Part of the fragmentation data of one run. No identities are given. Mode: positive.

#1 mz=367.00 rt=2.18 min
M/Z,abundance
367.000,999

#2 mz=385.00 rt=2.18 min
M/Z,abundance
385.000,999

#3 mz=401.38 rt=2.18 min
M/Z,abundance
383.330,22
401.380,999

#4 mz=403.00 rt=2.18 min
M/Z,abundance
385.000,13
403.000,999

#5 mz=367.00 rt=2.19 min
M/Z,abundance
367.000,999

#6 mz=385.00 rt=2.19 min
M/Z,abundance
385.000,999

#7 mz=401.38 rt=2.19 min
M/Z,abundance
177.190,5
383.330,22
401.380,999

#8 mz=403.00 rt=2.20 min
M/Z,abundance
385.000,14
403.000,999

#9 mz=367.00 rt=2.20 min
M/Z,abundance
367.000,999

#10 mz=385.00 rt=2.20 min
M/Z,abundance
385.000,999

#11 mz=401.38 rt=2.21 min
M/Z,abundance
177.190,6
383.330,22
401.380,999

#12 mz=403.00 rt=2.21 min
M/Z,abundance
385.000,14
403.000,999

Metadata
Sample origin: Mus musculus
MS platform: Thermo TSQ Quantiva
Sample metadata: treatment: choline-deficient high-fat diet (CDAHFD) for 8 weeks; genotype: liver-specific TCF7L2 DNA-binding domain deletion (Hep-TCF7L2 delta DBD); material: Liver; method: C4 analysis, targeted LC-MS
Title: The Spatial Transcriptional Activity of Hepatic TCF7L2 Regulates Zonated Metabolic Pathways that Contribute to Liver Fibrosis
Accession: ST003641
